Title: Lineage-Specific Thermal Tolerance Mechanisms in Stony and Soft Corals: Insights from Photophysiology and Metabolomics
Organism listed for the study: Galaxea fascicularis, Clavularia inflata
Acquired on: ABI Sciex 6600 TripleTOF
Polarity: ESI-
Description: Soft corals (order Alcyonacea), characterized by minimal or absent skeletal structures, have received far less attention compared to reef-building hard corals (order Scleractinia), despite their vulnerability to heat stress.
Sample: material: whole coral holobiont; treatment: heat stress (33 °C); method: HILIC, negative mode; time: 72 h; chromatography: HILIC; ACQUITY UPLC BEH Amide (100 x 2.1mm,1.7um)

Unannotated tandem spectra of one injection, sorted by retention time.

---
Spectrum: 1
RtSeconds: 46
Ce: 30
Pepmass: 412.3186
mass_to_charge: [59.014, 61.989, 273.159, 330.256, 350.281, 409.325, 412.318]
abundance: [232, 1000, 200, 330, 566, 367, 123]

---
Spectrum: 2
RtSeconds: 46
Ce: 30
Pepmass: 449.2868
mass_to_charge: [287.271, 331.263]
abundance: [34, 1000]

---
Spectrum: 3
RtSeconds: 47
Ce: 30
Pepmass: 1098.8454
mass_to_charge: [303.236, 331.265, 332.270, 751.532, 751.552, 752.552, 780.582, 1039.780, 1098.851]
abundance: [18, 31, 8, 13, 9, 230, 47, 14, 1000]

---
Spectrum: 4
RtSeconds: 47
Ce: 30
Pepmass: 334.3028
mass_to_charge: [59.016, 61.987, 127.079, 139.114, 141.094, 150.101, 254.203, 332.279]
abundance: [482, 494, 354, 185, 838, 192, 1000, 572]

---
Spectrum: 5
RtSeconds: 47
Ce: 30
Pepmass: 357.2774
mass_to_charge: [59.015, 242.048, 357.279]
abundance: [185, 150, 1000]

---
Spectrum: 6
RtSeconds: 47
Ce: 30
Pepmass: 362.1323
mass_to_charge: [126.056]
abundance: [1000]

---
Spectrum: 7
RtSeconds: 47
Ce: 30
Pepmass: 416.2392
mass_to_charge: [59.014, 61.989, 84.012, 247.173, 253.214, 253.226, 254.220]
abundance: [38, 1000, 54, 31, 62, 117, 211]

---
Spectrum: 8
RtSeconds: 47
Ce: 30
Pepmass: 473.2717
mass_to_charge: [59.013, 97.029, 199.060, 255.219, 255.235, 287.269, 293.240, 329.245, 331.261, 429.296, 473.273]
abundance: [25, 13, 23, 31, 15, 11, 16, 70, 152, 40, 1000]

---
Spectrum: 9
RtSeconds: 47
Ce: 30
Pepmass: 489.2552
mass_to_charge: [259.245, 303.231, 309.272, 331.264, 489.249]
abundance: [65, 1000, 41, 86, 526]

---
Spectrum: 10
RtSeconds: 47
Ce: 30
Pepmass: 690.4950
mass_to_charge: [303.234, 304.237, 331.267, 332.267, 685.536, 690.497]
abundance: [7, 12, 16, 19, 43, 1000]

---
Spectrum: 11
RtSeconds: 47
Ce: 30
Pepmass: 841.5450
mass_to_charge: [253.094, 273.184, 303.231, 329.247, 331.263, 509.272, 767.537, 767.558]
abundance: [190, 70, 74, 75, 1000, 44, 37, 37]

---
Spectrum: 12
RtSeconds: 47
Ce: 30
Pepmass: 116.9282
mass_to_charge: [99.927]
abundance: [1000]

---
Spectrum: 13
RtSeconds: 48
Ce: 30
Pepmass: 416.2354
mass_to_charge: [61.989, 84.009, 114.937, 253.213, 254.225, 255.231]
abundance: [1000, 182, 228, 181, 634, 363]

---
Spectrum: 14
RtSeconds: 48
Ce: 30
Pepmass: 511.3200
mass_to_charge: [275.205, 331.264, 349.272]
abundance: [96, 1000, 44]

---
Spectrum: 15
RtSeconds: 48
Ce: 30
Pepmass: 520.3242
mass_to_charge: [97.028, 143.033, 161.044, 258.239, 275.209, 302.222, 303.235, 304.235, 331.266, 332.274, 334.283]
abundance: [84, 541, 212, 44, 75, 31, 47, 55, 1000, 33, 66]

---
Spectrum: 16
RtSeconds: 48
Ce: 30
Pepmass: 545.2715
mass_to_charge: [61.989, 199.063, 249.190, 253.089, 283.251, 303.229, 303.242, 304.231, 305.231, 305.249, 331.266, 401.196]
abundance: [193, 58, 1000, 390, 516, 605, 142, 214, 143, 892, 335, 164]

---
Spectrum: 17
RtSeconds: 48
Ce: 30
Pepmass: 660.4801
mass_to_charge: [327.230, 328.240, 376.216, 660.488]
abundance: [7, 7, 5, 1000]

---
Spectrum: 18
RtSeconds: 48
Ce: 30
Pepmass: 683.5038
mass_to_charge: [61.989, 251.206, 301.200, 301.214, 303.225, 303.241, 327.233, 329.249, 331.269, 331.284, 333.204, 337.230, 660.483, 660.505, 681.341]
abundance: [150, 67, 147, 515, 591, 443, 230, 1000, 772, 231, 116, 311, 654, 599, 221]

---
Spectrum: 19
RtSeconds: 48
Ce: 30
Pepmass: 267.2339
mass_to_charge: [61.985, 98.963, 149.011, 267.232]
abundance: [30, 228, 70, 1000]

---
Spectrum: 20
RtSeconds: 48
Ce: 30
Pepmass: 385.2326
mass_to_charge: [59.014, 80.917, 96.961, 297.173, 303.230, 325.283]
abundance: [38, 1000, 57, 76, 316, 42]

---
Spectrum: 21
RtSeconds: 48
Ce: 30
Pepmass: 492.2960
mass_to_charge: [61.988, 97.028, 143.034, 161.045, 259.246, 303.232, 304.241, 305.246, 330.247, 492.303]
abundance: [34, 70, 754, 168, 59, 1000, 42, 76, 54, 64]

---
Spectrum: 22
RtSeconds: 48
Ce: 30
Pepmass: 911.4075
mass_to_charge: [275.201, 276.203, 303.226, 531.164, 549.180, 563.188, 607.182, 609.194, 722.509, 784.479, 908.501]
abundance: [64, 64, 54, 381, 72, 91, 1000, 209, 517, 108, 70]

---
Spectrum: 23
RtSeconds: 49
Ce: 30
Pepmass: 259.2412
mass_to_charge: [59.014]
abundance: [1000]

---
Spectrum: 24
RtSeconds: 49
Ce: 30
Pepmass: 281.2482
mass_to_charge: [281.249]
abundance: [1000]

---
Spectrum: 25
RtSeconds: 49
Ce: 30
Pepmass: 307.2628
mass_to_charge: [303.234, 307.263]
abundance: [11, 1000]

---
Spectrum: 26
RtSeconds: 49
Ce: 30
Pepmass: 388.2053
mass_to_charge: [61.989, 63.994, 226.183, 253.211, 349.275]
abundance: [1000, 56, 106, 56, 132]

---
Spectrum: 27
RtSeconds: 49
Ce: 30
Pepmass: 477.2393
mass_to_charge: [61.990, 99.008, 143.004, 161.132, 174.017, 223.134, 255.239, 257.226, 259.239, 275.194, 283.269, 284.269, 301.214, 303.209, 303.232, 303.259]
abundance: [121, 85, 61, 109, 203, 77, 137, 137, 207, 142, 231, 173, 45, 90, 1000, 60]

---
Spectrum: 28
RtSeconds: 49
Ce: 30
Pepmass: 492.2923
mass_to_charge: [61.990, 71.015, 97.029, 100.002, 115.041, 128.000, 140.034, 143.036, 161.043, 162.060, 170.044, 259.246, 303.232, 304.238, 306.234, 306.247, 330.247]
abundance: [52, 79, 65, 44, 266, 50, 39, 776, 217, 56, 58, 160, 1000, 58, 58, 58, 120]

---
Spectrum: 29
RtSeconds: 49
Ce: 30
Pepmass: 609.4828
mass_to_charge: [131.088, 229.196, 253.215, 255.234, 277.222, 279.236, 281.249, 283.241, 283.258, 301.216, 303.235, 303.255, 304.228, 304.245, 305.243, 306.254, 307.267, 327.228, 329.257, 331.266, 333.267]
abundance: [34, 60, 63, 295, 100, 250, 84, 176, 67, 216, 1000, 52, 269, 61, 540, 87, 35, 685, 36, 91, 91]

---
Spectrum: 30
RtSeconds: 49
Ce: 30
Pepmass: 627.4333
mass_to_charge: [116.926, 203.180, 257.224, 259.240, 277.219, 301.214, 303.231, 303.259, 327.232, 627.439]
abundance: [9, 7, 30, 8, 21, 105, 187, 21, 28, 1000]

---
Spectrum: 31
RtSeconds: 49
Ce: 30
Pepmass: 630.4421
mass_to_charge: [258.234, 283.244, 284.243, 301.213, 302.218, 303.234, 304.231, 327.229, 328.240, 374.195, 630.444]
abundance: [6, 14, 7, 21, 19, 10, 9, 23, 26, 15, 1000]

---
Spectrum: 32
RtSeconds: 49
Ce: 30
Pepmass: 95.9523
mass_to_charge: [79.958, 95.953]
abundance: [1000, 141]

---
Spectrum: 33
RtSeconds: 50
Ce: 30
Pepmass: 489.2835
mass_to_charge: [174.099, 249.184, 253.215, 253.239, 255.234, 259.241, 283.240, 287.164, 303.229, 327.232]
abundance: [69, 31, 115, 42, 325, 106, 133, 56, 1000, 250]

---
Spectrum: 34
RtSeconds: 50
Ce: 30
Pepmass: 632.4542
mass_to_charge: [303.230, 327.233, 632.458]
abundance: [6, 8, 1000]

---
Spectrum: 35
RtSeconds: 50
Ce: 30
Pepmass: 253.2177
mass_to_charge: [253.218]
abundance: [1000]

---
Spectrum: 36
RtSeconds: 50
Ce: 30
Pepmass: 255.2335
mass_to_charge: [237.220, 255.234]
abundance: [15, 1000]

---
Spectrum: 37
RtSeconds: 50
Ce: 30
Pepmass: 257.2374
mass_to_charge: [61.987, 96.962, 138.969, 255.233, 257.240]
abundance: [7, 37, 28, 246, 1000]

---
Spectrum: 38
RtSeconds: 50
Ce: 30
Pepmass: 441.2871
mass_to_charge: [255.233, 279.229]
abundance: [1000, 37]

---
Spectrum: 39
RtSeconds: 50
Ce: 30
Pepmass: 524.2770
mass_to_charge: [331.263, 524.279]
abundance: [1000, 319]

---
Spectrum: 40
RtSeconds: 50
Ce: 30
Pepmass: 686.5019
mass_to_charge: [430.268, 579.249, 684.337, 686.507]
abundance: [7, 9, 12, 1000]

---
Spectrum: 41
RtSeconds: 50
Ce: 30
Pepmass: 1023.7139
mass_to_charge: [227.202, 253.094, 253.218, 255.233, 273.188, 274.193, 275.202, 301.219, 511.294, 513.305, 537.308, 753.573, 767.479, 769.485, 795.508, 1023.720]
abundance: [412, 70, 296, 366, 116, 35, 1000, 563, 530, 32, 127, 42, 178, 36, 128, 811]

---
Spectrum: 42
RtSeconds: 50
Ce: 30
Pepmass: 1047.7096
mass_to_charge: [251.203, 253.090, 253.217, 273.187, 275.203, 277.216, 279.234, 301.217, 491.259, 509.272, 511.288, 537.308, 793.496, 1023.712, 1047.719]
abundance: [123, 41, 680, 255, 155, 62, 35, 1000, 33, 34, 35, 684, 228, 43, 541]

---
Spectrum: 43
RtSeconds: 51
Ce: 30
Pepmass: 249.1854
mass_to_charge: [248.980]
abundance: [1000]

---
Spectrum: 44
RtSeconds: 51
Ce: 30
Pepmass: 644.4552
mass_to_charge: [360.188, 644.458]
abundance: [6, 1000]

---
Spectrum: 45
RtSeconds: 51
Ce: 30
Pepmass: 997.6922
mass_to_charge: [225.182, 227.203, 273.188, 275.202, 276.206, 301.217, 511.293, 512.297, 513.303, 769.489, 997.705]
abundance: [30, 629, 51, 1000, 91, 43, 290, 63, 62, 218, 358]

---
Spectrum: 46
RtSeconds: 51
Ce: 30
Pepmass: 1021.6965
mass_to_charge: [225.187, 227.203, 253.094, 253.218, 273.186, 275.202, 301.219, 491.268, 511.295, 537.310, 767.473, 793.492, 795.497, 1021.708]
abundance: [138, 460, 140, 215, 407, 448, 1000, 36, 232, 733, 103, 297, 32, 425]

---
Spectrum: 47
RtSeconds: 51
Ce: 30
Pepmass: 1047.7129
mass_to_charge: [227.203, 229.190, 251.203, 253.094, 253.217, 273.187, 275.201, 277.217, 279.234, 301.219, 303.237, 491.274, 511.292, 537.306, 767.474, 793.490, 793.518, 795.524, 1021.704, 1021.825, 1047.724]
abundance: [57, 31, 89, 82, 495, 206, 233, 40, 110, 1000, 34, 31, 102, 452, 41, 143, 106, 41, 109, 35, 409]

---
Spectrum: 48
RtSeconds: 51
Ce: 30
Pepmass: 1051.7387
mass_to_charge: [253.094, 253.218, 254.225, 255.233, 256.232, 257.230, 273.188, 274.331, 275.201, 276.203, 277.223, 281.251, 301.217, 302.221, 303.232, 511.292, 537.303, 538.315, 767.476, 769.502, 794.500, 795.501, 796.523, 797.507, 1049.731, 1051.745]
abundance: [64, 77, 24, 610, 43, 34, 69, 22, 375, 27, 34, 70, 676, 83, 61, 115, 121, 68, 44, 50, 42, 219, 32, 25, 56, 1000]

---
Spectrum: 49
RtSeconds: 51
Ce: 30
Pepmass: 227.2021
mass_to_charge: [209.191, 227.202]
abundance: [18, 1000]

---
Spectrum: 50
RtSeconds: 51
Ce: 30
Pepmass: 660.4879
mass_to_charge: [376.219, 660.492]
abundance: [5, 1000]

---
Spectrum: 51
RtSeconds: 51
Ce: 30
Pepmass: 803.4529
mass_to_charge: [235.081, 249.187, 251.202, 253.091, 273.188, 275.204, 276.204, 315.201, 345.251, 485.273, 486.284, 487.296, 511.291, 729.567, 751.533, 753.566, 803.456]
abundance: [39, 223, 262, 41, 69, 427, 18, 14, 14, 26, 17, 83, 36, 75, 37, 149, 1000]
